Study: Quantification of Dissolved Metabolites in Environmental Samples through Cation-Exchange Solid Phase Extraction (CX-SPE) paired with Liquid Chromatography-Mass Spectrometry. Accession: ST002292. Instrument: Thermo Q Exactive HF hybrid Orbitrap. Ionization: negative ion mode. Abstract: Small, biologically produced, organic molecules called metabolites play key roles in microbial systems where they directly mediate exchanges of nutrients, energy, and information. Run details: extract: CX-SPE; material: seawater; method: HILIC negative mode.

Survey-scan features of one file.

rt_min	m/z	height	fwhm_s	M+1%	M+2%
4.96	281.249	6.8e4	8	-	-
4.96	172.121	6.3e4	12	-	-
4.98	61.978	2.5e5	5	-	-
4.98	62.991	2.0e5	6	-	-
4.98	101.980	4.4e4	8	-	-
4.99	96.959	2.4e5	27	-	-
4.99	62.114	1.1e5	9	-	-
5.01	316.740	1.6e5	11	-	-
5.01	251.032	1.4e5	24	-	-
5.01	61.998	1.0e5	28	-	-
5.01	224.803	6.3e4	15	-	-
5.04	134.046	5.5e4	24	-	-
5.05	61.017	9.8e4	30	-	-
5.05	61.036	8.3e4	30	-	-
5.05	94.997	4.8e4	28	-	-
5.07	186.905	8.8e4	7	-	-
5.08	479.103	7.6e4	11	-	-
5.08	62.004	5.6e4	8	-	-
5.08	196.025	5.2e4	7	-	-
5.10	66.009	3.1e5	6	-	-
5.10	93.008	2.6e5	8	-	-
5.10	325.185	2.2e5	239	-	-
5.10	69.008	1.9e5	6	-	-
5.10	61.861	1.7e5	8	-	-
5.10	515.174	1.7e5	9	-	-
5.10	184.062	1.3e5	7	-	-
5.10	61.952	9.0e4	8	-	-
5.10	62.032	8.5e4	11	-	-
5.10	152.046	7.9e4	12	-	-
5.10	101.980	5.7e4	5	-	-
5.10	339.928	5.2e4	7	-	-
5.11	183.037	1.9e5	14	-	-
5.11	274.080	9.1e4	13	-	-
5.11	165.041	6.6e4	29	-	-
5.13	62.114	3.1e5	9	-	-
5.13	175.062	3.0e5	6	-	-
5.13	177.078	3.0e5	5	-	-
5.13	172.062	2.9e5	7	-	-
5.13	108.019	2.9e5	13	-	-
5.13	162.078	2.8e5	6	-	-
5.13	189.078	2.7e5	17	-	-
5.13	134.072	2.6e5	7	-	-
5.13	173.083	2.5e5	19	-	-
5.13	89.013	2.4e5	7	-	-
5.13	144.056	2.4e5	7	-	-
5.13	161.913	2.2e5	13	-	-
5.13	174.078	2.0e5	6	-	-
5.13	160.062	2.0e5	6	-	-
5.13	200.094	2.0e5	6	-	-
5.13	160.051	1.8e5	8	-	-
5.13	190.073	1.8e5	7	-	-
5.13	104.024	1.8e5	11	-	-
5.13	173.046	1.8e5	35	-	-
5.13	202.073	1.7e5	7	-	-
5.13	158.047	1.6e5	10	-	-
5.13	210.078	1.5e5	11	-	-
5.13	61.941	1.5e5	7	-	-
5.13	161.046	1.5e5	13	-	-
5.13	119.024	1.4e5	7	-	-
5.13	135.030	1.4e5	7	-	-
5.13	222.063	1.3e5	6	-	-
5.13	216.089	1.3e5	4	-	-
5.13	225.089	1.3e5	16	-	-
5.13	148.062	1.2e5	15	-	-
5.13	146.035	1.2e5	12	-	-
5.13	211.074	1.1e5	9	-	-
5.13	120.019	1.1e5	15	-	-
5.13	169.052	1.0e5	14	-	-
5.13	109.051	1.0e5	16	-	-
5.13	137.046	9.6e4	15	-	-
5.13	146.054	8.5e4	13	-	-
5.13	221.875	7.9e4	12	-	-
5.13	176.057	7.9e4	12	-	-
5.13	199.047	7.6e4	8	-	-
5.16	304.086	1.4e5	14	-	-
5.16	134.894	1.1e5	20	-	-
5.16	231.943	9.9e4	15	-	-
5.16	293.761	6.7e4	16	-	-
5.18	250.892	2.1e5	8	-	-
5.18	227.136	1.3e5	17	-	-
5.18	115.920	8.5e4	10	-	-
5.18	358.055	8.4e4	14	-	-
5.18	337.331	8.4e4	118	-	-
5.18	61.027	8.0e4	40	-	-
5.19	212.017	8.8e4	23	-	-
5.19	122.024	7.7e4	58	-	-
5.19	444.200	6.7e4	30	-	-
5.19	223.873	6.4e4	10	-	-
5.19	157.012	6.2e4	21	-	-
5.21	201.510	1.7e5	11	-	-
5.21	164.071	7.7e4	18	-	-
5.22	65.997	2.5e5	7	-	-
5.22	251.998	2.0e5	15	-	-
5.22	76.987	1.8e5	3	-	-
5.22	190.503	1.2e5	20	-	-
5.22	112.998	1.1e5	17	-	-
5.22	241.218	4.8e4	7	-	-
5.24	150.067	3.3e5	7	-	-
5.24	124.051	3.2e5	7	-	-
5.24	122.035	3.1e5	7	-	-
